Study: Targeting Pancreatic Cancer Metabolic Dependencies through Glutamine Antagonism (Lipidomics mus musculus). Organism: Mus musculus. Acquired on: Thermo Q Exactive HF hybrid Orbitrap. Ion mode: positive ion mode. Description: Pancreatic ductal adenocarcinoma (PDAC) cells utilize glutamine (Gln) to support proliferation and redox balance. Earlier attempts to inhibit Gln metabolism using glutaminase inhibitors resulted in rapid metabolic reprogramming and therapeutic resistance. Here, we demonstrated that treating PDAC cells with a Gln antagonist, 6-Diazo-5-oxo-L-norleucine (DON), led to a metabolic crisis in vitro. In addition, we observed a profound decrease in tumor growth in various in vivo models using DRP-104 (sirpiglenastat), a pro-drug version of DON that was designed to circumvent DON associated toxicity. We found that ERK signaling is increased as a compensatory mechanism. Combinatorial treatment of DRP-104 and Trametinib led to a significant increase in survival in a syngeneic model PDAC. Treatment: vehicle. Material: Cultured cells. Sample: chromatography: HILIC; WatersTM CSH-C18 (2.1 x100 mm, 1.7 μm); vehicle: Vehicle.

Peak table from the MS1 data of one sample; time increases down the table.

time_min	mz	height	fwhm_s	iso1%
19.31	494.8839	1.9e4	8	-
19.31	483.8784	1.7e4	7	-
19.31	568.9234	1.6e4	7	-
19.31	470.8463	1.6e4	7	-
19.33	554.9072	2.0e5	8	16
19.33	555.8913	1.5e5	7	17
19.33	523.8650	1.3e5	8	15
19.33	540.8915	8.3e4	8	16
19.33	541.8756	7.4e4	8	15
19.33	578.9073	4.5e4	8	17
19.33	552.9121	3.8e4	7	-
19.33	430.9274	3.6e4	4	-
19.33	438.8202	2.8e4	9	-
19.33	527.8599	2.7e4	8	-
19.33	509.8492	2.6e4	9	-
19.33	571.9337	2.5e4	7	-
19.33	526.8761	2.4e4	7	-
19.33	354.9408	2.3e4	7	-
19.33	564.8914	2.0e4	8	-
19.33	455.8468	1.8e4	7	-
19.33	456.8303	1.4e4	7	-
19.33	538.8961	1.4e4	5	-
19.33	583.9224	1.4e4	11	-
19.36	432.8834	1.0e5	11	8
19.36	382.3169	2.7e4	33	23
19.36	473.9104	2.3e4	7	-
19.36	459.8946	2.1e4	7	-
19.36	420.8684	1.6e4	5	-
19.36	378.9421	1.5e4	24	-
19.36	438.8797	1.5e4	8	-
19.36	431.8868	1.4e4	5	-
19.36	434.8632	1.4e4	15	-
19.38	418.8676	7.1e4	13	-
19.38	478.2657	4.4e4	31	-
19.38	377.0210	2.8e4	15	-
19.38	403.8809	2.3e4	12	-
19.38	391.0365	1.9e4	13	-
19.38	592.8295	1.8e4	15	-
19.40	404.8514	2.2e4	16	-
19.40	578.8139	1.8e4	13	-
